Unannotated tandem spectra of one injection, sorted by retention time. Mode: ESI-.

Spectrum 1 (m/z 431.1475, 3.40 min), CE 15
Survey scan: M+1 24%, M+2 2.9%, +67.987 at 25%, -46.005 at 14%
113.0253 10
158.0600 26
164.0754 13
175.0304 11
187.1365 12
223.8706 10
259.0573 10
363.1623 100
364.1631 21
364.1721 22

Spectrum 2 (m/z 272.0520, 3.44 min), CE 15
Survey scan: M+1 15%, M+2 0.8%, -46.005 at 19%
116.0475 53
128.0504 93
149.0596 47
155.0626 53
158.0613 71
161.0586 97
184.1476 90
189.9777 64
193.0491 100
193.0876 72

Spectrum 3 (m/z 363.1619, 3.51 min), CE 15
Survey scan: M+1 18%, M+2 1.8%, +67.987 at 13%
94.0288 38
113.0241 100
146.0610 50
155.1047 34
161.8908 47
163.0801 44
167.0946 90
188.0698 44
239.1376 47
273.8934 43

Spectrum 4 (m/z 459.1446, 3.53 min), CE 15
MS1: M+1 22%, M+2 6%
151.9236 68
172.9931 100
177.0529 62
239.1249 70
240.9034 70
261.1186 68
261.8825 70
265.1063 68
268.3173 70
400.1837 59

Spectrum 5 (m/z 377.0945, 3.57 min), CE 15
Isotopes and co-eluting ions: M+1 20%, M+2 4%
86.9787 60
114.0259 57
124.0058 49
131.8801 62
155.1090 41
159.0332 100
185.0382 56
201.0671 52
300.1219 45
309.1041 52

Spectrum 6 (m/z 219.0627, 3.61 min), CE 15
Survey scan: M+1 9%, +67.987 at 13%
87.0672 37
96.9614 37
123.0136 23
123.9988 22
132.9044 25
147.0410 100
165.0506 31
194.7716 24
206.0192 22
219.0630 74

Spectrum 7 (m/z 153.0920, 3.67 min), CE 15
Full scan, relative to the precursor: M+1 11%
135.0477 100

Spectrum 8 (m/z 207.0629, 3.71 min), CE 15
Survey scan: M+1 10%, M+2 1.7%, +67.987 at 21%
57.9523 33
73.9474 33
115.0538 30
126.9911 39
126.9967 100
131.0420 22
161.0552 26
161.0585 53
162.0627 46
189.0508 41

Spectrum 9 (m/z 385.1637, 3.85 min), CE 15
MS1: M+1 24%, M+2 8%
72.9932 2
96.9601 30
97.0581 2
183.9662 2
207.8626 2
225.1507 2
232.8906 1
243.8772 3
289.1455 3
385.1638 100

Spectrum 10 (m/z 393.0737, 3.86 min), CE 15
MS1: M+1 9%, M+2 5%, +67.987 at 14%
113.0226 63
127.0521 54
146.9341 61
217.0463 50
219.0664 69
219.1345 72
230.8585 69
241.1419 85
257.9642 65
314.1360 100

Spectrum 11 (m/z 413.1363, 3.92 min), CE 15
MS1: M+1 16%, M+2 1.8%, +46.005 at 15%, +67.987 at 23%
75.0076 37
127.0526 24
173.8684 24
177.0292 25
178.0176 41
187.0062 41
193.0347 26
229.7802 33
345.1491 100
367.2094 55

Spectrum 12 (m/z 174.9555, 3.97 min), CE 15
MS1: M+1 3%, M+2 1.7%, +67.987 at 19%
102.9723 100

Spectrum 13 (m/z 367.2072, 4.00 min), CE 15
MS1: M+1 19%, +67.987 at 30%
150.0323 43
214.8228 33
231.9584 29
240.7927 100
261.0123 32
274.1425 27
279.1204 27
294.0642 33
349.0937 27
367.2115 73

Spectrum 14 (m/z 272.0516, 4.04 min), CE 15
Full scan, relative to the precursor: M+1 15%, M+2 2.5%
103.0555 45
130.0645 97
136.0770 39
148.0865 100
160.0759 47
204.0726 76
210.8614 74
211.8765 45
227.0612 76
231.1587 61

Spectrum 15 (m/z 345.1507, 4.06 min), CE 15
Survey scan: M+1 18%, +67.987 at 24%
89.0221 72
135.0812 87
169.0413 100
179.0308 64
193.9189 92
212.8390 46
245.0388 59
301.0928 54
317.1659 44
345.1536 85

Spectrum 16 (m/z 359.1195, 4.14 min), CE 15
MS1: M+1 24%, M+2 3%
116.9304 35
154.0949 53
205.9332 37
213.0568 100
217.0839 40
251.0199 34
261.1821 39
318.1581 34
342.1965 39
342.6758 69

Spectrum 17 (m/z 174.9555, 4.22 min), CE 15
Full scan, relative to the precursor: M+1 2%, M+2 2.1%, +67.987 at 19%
83.0710 23
105.0339 32
118.9655 25
130.9646 37
143.8907 27
156.0714 100
172.9920 38

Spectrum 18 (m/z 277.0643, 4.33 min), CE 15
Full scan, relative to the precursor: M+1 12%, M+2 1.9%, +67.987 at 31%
93.0349 12
135.0782 13
141.0917 47
163.0724 12
199.0092 13
207.8564 15
209.0794 100
211.0818 19
233.0108 17
237.0131 13

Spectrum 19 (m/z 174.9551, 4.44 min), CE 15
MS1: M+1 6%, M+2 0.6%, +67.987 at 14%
65.3412 65
85.7351 41
118.0383 56
118.9650 56
130.0652 100

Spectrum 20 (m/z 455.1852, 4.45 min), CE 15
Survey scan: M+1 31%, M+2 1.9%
85.0303 13
163.1123 24
201.1259 8
219.1367 8
235.1690 59
236.1731 10
261.1484 25
279.1571 75
280.1608 17
455.1857 100

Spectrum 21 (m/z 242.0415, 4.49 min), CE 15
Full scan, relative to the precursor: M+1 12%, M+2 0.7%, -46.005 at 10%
94.1007 63
107.0515 65
108.0240 67
118.9679 65
144.9356 67
174.0561 72
214.2186 100
223.8611 78
225.1033 65
231.0776 72

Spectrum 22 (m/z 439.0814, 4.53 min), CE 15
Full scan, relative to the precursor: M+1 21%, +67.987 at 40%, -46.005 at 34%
80.9626 73
121.0287 100
130.0667 63
135.0833 78
139.9636 69
267.1653 59
286.8423 92
289.1418 69
328.8342 65
361.1645 76

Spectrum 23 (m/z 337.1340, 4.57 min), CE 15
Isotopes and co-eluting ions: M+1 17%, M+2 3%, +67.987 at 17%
85.0311 10
109.0410 24
127.0506 24
128.0354 7
140.1090 8
145.0620 50
207.1481 57
207.1532 17
251.1363 13
269.1493 100

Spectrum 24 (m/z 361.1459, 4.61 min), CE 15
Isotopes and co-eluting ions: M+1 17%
85.0290 63
116.0116 34
135.9027 54
148.0369 36
159.0435 70
167.1426 100
199.1125 97
235.1650 53
280.1619 33
318.0309 34

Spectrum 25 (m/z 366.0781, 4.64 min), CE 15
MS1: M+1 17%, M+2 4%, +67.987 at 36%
85.0287 8
113.0233 13
115.0425 86
116.0502 100
117.0527 15
159.0315 12

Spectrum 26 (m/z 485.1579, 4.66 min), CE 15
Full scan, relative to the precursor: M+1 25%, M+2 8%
85.0274 27
135.0443 29
144.9453 25
181.0483 26
195.0668 27
218.0915 40
265.1431 29
425.1735 100
428.2069 30
485.1637 30

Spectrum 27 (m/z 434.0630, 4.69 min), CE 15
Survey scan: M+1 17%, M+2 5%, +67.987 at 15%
113.0255 30
115.0426 44
116.0501 100
120.9566 28
159.0273 26
175.0214 25
213.0879 40
225.8681 54
230.0468 24
295.0788 25

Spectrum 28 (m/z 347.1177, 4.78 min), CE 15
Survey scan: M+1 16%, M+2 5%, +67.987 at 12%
108.0454 100
145.0854 33
167.9154 26
173.0794 16
198.0494 19
237.1248 76
267.8371 21
279.1277 62
279.1352 63
305.0982 30

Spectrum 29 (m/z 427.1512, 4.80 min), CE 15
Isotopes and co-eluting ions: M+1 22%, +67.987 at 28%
99.0088 95
121.0309 76
178.9333 100
243.0985 76
261.0966 66
269.1715 63
281.8622 63
293.0963 66
313.7942 88
380.0112 73

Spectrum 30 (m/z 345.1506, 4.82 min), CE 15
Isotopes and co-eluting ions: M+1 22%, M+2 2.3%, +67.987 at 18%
56.0728 15
85.0289 12
91.0381 8
113.0226 21
171.1922 13
221.0801 8
244.2922 9
261.1246 9
269.1341 9
345.1510 100

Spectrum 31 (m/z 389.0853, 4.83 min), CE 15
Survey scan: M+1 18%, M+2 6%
137.0252 48
167.0341 64
180.0410 72
216.0755 25
233.0778 63
235.0950 100
248.1042 43
263.1241 21
349.0601 17
389.0828 75

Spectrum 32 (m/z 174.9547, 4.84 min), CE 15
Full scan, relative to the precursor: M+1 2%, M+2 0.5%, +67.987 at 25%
91.3968 100
134.1759 76

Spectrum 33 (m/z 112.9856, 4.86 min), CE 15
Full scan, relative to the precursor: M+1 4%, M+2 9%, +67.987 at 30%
72.3188 100

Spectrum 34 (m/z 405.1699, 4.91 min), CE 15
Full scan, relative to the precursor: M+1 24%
75.0103 30
99.9255 39
113.0248 42
181.9935 27
204.9009 45
227.8686 29
299.3659 35
348.1646 29
361.1812 40
405.1682 100

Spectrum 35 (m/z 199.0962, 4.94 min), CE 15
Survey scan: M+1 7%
171.0457 100

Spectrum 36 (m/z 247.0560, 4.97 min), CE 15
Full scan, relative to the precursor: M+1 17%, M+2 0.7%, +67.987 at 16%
89.0394 12
91.0579 15
103.0186 16
107.0486 12
119.0100 12
136.9212 8
157.0265 22
175.0361 100
175.0418 15
247.0567 15

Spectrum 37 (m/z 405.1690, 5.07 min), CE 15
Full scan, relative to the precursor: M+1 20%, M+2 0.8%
182.1167 80
193.9957 44
212.0023 46
252.8182 63
274.1810 78
311.0941 44
329.1319 59
340.8587 68
341.1740 85
359.1373 100

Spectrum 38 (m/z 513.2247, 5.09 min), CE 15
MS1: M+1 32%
130.9651 7
150.0677 14
157.0842 9
163.0744 10
164.0822 12
179.1061 20
336.1908 39
337.1975 70
338.2039 10
513.2242 100

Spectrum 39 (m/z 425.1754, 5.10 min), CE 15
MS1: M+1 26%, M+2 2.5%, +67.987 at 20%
149.0603 16
218.1292 19
219.1372 100
220.1401 17
224.8324 4
262.1194 10
263.1275 46
264.1229 4
264.1299 5
425.1737 31

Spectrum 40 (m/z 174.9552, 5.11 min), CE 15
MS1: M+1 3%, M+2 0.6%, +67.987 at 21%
84.9624 100
102.9702 62
118.9677 62

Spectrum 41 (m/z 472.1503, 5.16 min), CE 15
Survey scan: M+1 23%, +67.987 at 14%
151.0098 12
152.1064 16
159.0277 29
160.9317 19
187.0057 23
227.8834 18
274.1389 24
320.0497 13
430.1821 12
472.1515 100

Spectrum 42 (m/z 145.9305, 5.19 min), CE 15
78.7523 100

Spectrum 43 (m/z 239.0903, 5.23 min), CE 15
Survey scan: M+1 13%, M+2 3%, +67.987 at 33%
78.9568 21
103.0940 19
132.8761 16
132.9071 30
139.0572 16
149.9095 100
164.0475 30
199.1333 37
222.8556 23
234.7393 25

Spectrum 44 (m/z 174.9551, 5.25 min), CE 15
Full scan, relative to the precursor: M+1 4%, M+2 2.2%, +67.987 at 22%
73.0776 100

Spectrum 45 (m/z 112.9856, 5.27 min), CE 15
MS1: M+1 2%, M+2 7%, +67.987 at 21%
99.9247 100
101.2105 54

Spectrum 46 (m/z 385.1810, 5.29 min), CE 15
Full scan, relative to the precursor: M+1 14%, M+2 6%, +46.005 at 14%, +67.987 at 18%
101.9404 61
112.9841 69
207.8564 48
211.1313 41
225.8661 100
233.1143 36
289.8239 45
301.1492 39
309.1439 52
372.9779 72

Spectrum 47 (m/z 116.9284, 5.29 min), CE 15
58.5373 23
60.8081 21
84.1800 27
99.9252 100
100.9255 26

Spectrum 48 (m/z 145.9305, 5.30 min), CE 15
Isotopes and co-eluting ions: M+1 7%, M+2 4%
50.8521 100
110.6446 83

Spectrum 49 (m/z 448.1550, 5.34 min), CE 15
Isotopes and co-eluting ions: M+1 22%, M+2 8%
113.0240 3
146.0389 5
159.0463 8
201.0888 4
203.9203 4
272.1266 100
273.1304 20
405.7056 3

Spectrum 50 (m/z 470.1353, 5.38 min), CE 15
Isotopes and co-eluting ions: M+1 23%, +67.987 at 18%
146.9294 34
159.0267 35
167.9512 24
185.0264 23
236.1179 29
243.8745 31
272.1230 100
291.8596 27
295.1513 28
339.0413 24

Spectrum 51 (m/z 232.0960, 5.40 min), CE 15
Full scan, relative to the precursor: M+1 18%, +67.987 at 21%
98.8247 89
138.0108 100
168.8633 100
178.9089 89

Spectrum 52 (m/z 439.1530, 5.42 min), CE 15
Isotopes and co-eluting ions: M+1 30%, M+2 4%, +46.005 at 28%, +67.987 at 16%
202.2011 44
210.1159 60
219.1340 100
227.1431 64
254.8127 50
259.0276 62
263.1259 77
265.1576 45
349.0728 47
414.3563 47

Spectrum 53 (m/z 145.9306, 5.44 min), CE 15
59.9649 94
65.9423 100
72.1197 52

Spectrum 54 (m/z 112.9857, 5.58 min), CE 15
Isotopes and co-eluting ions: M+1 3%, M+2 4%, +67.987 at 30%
98.7914 100
99.9291 51

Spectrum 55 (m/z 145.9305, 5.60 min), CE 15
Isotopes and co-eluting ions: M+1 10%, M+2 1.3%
59.9439 100

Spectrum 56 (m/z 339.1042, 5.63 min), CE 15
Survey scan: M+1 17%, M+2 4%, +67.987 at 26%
113.0248 8
147.0456 4
148.0524 100
149.0551 16
163.0750 22

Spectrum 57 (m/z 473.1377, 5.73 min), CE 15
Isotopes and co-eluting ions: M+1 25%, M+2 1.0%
99.0109 48
150.9043 94
207.8688 52
231.0664 50
271.8810 75
297.0725 50
298.1698 75
299.1879 100
337.1247 50
391.7709 62

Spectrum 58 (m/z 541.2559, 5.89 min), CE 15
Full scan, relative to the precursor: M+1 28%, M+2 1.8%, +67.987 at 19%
75.0092 1
85.0292 1
113.0233 1
275.2039 1
335.2210 2
423.2343 1
424.2367 1
481.2397 1
523.2524 1
541.2562 100

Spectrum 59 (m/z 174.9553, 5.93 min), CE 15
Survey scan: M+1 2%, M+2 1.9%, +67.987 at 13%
106.0677 100

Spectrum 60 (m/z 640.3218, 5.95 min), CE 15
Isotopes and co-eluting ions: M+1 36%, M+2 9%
83.0153 1
318.3286 1
323.8510 1
402.2966 1
464.2964 21
465.2962 8
565.2881 2
578.3267 3
622.3044 1
640.3212 100

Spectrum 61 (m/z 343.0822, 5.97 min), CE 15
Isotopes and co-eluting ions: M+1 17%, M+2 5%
79.9582 7
121.0668 7
149.0603 62
150.0630 7
151.0723 5
165.0551 6
219.1367 31
229.0167 60
230.0183 6
343.0817 100

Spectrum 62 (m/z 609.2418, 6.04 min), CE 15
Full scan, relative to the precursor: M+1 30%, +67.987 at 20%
503.2183 26
504.2248 6
533.2284 100
534.2312 29
535.2322 10
541.2560 41
542.2601 18
545.2273 9
563.2375 16
564.2425 6

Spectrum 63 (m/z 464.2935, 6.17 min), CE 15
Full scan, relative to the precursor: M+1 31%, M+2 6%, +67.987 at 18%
74.0241 3
193.0366 3
276.1952 3
307.2007 3
330.1306 4
382.2702 3
399.1601 4
418.2518 3
421.1802 4
464.2937 100

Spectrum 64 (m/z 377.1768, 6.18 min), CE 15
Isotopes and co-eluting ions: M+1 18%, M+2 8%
79.9545 21
169.1589 27
201.1477 71
243.1596 72
253.1217 65
277.1443 24
297.1102 100
298.1141 41
316.1831 26
377.1775 51

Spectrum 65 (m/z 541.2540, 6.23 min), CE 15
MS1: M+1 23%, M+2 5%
85.0298 1
113.0239 2
275.1984 1
334.2057 1
335.2196 2
336.2232 1
510.2344 1
541.2552 100

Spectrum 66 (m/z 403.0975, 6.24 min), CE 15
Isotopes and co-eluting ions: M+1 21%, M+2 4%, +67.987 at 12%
74.0051 7
113.0225 7
211.0387 73
212.0433 23
212.0521 8
227.0701 100
228.0743 21
246.9569 6
257.1489 6
335.0979 6

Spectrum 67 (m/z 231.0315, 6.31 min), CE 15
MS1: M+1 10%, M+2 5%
114.1497 5
119.0484 8
122.0389 40
136.0459 6
136.0555 8
151.0765 100
152.0795 12
165.9776 17
187.0716 8
201.0011 16

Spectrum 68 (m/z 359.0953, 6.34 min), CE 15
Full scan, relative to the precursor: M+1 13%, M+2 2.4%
139.1154 23
165.0943 16
166.9807 13
183.0995 100
186.0507 13
201.0785 10
206.0478 21
233.1140 16
244.1322 14
282.1068 17

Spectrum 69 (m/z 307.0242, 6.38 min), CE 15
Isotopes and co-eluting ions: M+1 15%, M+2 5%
113.0946 14
130.9662 25
167.0456 14
183.0156 17
211.0384 100
220.1342 20
225.8666 17
227.0708 53
228.0730 25
236.1302 14

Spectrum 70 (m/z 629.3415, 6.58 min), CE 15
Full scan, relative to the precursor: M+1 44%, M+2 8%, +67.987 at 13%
102.9740 2
113.0254 3
341.0424 1
347.4090 1
385.1899 2
419.1638 1
470.4881 1
473.1833 1
479.2166 6
629.3428 100

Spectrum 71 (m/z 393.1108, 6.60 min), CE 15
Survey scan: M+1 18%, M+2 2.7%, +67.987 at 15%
71.0138 11
85.0292 25
102.9488 14
115.0021 12
175.0264 13
195.1029 12
329.1554 100
331.3090 11
335.1073 11
349.1912 12

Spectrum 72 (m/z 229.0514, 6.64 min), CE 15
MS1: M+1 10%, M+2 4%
133.0646 4
134.0731 3
149.0964 100
150.0997 15
229.0517 7

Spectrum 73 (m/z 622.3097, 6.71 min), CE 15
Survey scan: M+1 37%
175.0237 2
446.2826 66
447.2855 22
448.2914 5
622.3088 100

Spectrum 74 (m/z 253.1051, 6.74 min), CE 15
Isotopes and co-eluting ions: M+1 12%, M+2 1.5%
65.9983 100
83.0519 37
106.0650 36
109.0292 30
120.9303 25
153.1270 26
166.9577 45
167.0194 26
211.0767 26
237.8671 57

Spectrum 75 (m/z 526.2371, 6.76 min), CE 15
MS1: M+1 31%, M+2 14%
113.0239 5
309.1718 3
319.2233 6
446.2829 100
447.2849 29
526.2368 96

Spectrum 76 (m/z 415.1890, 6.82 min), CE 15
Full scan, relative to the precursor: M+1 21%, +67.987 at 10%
113.0234 73
156.8908 41
187.0965 84
194.0376 43
207.0485 41
241.1804 81
242.1831 80
243.1960 100
284.1941 50
415.1945 69

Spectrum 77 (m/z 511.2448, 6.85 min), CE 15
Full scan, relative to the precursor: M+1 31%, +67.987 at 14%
85.0296 15
157.0837 8
162.0675 12
177.0913 25
312.8854 7
335.2168 13
337.2382 8
339.1489 6
429.4489 9
511.2449 100

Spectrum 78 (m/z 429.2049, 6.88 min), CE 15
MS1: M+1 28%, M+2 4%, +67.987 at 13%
85.0289 69
116.9290 66
125.9430 32
126.9494 33
142.9427 33
252.1670 52
253.1764 100
331.1729 51
387.1044 78
429.2058 82

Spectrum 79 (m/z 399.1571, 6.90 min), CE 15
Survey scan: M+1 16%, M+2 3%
85.0291 3
331.1716 100
332.1744 21

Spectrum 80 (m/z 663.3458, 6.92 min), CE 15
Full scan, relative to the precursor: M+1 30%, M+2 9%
331.1713 100
332.1731 24
332.1852 7
333.1764 6
392.0506 6
415.1211 8
511.2466 7
549.1231 12
551.1362 12
597.1799 6

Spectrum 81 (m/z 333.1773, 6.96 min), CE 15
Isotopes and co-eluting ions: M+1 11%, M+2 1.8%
126.0113 21
150.0642 8
151.9233 11
157.1206 12
189.9721 100
190.9726 13
191.9656 7
191.9702 32
192.0983 5
275.0226 24

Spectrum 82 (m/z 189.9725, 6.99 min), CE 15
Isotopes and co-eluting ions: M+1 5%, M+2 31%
77.9667 5
126.0111 51
126.9969 9
127.0147 9
127.9979 6
128.0086 22
128.9941 7
129.0131 6
172.8547 5
189.9719 100

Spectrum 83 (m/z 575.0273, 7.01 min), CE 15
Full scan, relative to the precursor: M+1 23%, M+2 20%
113.0260 26
311.1655 23
333.2039 100
355.1461 16
462.1103 20
509.2631 20
510.2439 28
511.3229 21
531.1798 16
558.1075 17

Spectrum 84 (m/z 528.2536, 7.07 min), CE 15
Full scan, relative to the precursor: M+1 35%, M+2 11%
404.3120 4
448.2989 100
449.3021 32
450.3059 6
528.2530 81

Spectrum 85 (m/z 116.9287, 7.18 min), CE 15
99.9258 100
99.9618 12
101.9232 9
116.9288 64

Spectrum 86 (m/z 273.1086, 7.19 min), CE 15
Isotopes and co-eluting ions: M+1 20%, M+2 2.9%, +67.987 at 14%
126.0112 44
181.0837 27
185.9618 64
189.9688 100
189.9741 36
191.9686 28
210.8805 34
216.0420 28
225.1790 31
227.1051 32

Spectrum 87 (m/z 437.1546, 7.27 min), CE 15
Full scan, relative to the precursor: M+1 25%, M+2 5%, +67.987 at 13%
96.9603 17
198.1484 4
221.1553 4
273.1071 4
280.0670 5
369.1688 100
369.2257 8
370.1726 17
371.1714 5
392.1726 4

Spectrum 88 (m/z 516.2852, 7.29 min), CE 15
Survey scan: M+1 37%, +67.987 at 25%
180.0789 29
294.8430 32
297.1832 30
341.1667 33
341.1725 85
405.1183 29
447.2880 93
448.3120 39
449.3084 29
471.2317 100

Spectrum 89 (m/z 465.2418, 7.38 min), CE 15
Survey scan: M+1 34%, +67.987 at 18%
85.0287 7
100.9261 4
133.0178 4
199.9031 4
247.9320 5
290.2201 5
291.1913 5
293.2122 3
333.1901 4
465.2430 100

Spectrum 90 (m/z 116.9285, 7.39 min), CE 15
63.7822 19
99.9264 100
100.9257 52
116.9323 33

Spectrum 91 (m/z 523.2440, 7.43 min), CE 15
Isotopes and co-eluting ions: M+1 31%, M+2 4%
191.1424 59
248.9606 47
274.8814 68
322.1610 56
325.1736 51
371.0742 100
407.2528 72
442.2908 50
461.1843 51
506.1716 51

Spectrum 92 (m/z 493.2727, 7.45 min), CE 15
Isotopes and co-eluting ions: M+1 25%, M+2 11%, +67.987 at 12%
132.1683 8
142.9798 10
313.8371 8
365.9198 7
382.1416 6
427.2102 7
439.2186 12
440.8271 6
484.9246 7
493.2731 100

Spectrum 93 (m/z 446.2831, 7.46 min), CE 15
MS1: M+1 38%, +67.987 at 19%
113.0226 37
174.9575 41
207.1037 39
225.1844 44
241.7882 48
288.8643 42
289.1133 38
371.8501 43
405.2634 38
446.2842 100

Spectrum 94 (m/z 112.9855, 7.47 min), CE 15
104.2754 100

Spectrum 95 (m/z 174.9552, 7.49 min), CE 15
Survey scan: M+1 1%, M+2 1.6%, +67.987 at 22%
86.9781 88
99.9255 88
159.8879 100

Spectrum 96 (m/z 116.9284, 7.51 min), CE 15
50.9216 25
54.0557 17
59.0655 19
64.9111 13
66.9849 18
84.9323 28
99.9264 100
100.9245 13
100.9302 30
116.9296 14

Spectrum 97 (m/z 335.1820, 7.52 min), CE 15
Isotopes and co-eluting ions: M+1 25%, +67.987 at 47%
157.0863 20
162.0680 100
163.0699 17
163.0774 23
177.0901 41
178.0921 8
183.0123 12
203.1031 9
240.2824 8
273.1848 27

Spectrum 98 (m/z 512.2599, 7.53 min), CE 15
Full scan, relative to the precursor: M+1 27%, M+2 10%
388.3158 7
432.3053 100
433.3088 32
434.3111 6
512.2601 79

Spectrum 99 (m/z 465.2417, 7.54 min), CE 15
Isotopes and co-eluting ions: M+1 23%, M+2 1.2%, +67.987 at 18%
84.9618 22
96.9639 18
102.9343 17
202.0194 27
205.1639 19
206.8961 18
281.0154 14
281.2097 14
397.2220 100
399.1866 17

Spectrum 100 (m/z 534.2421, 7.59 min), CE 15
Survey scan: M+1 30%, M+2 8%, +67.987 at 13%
96.9607 11
205.0549 3
315.1916 3
384.2850 4
429.0597 3
439.2445 4
461.6918 3
527.4611 3
531.6046 3
534.2411 100

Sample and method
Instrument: Waters SYNAPT G2-S
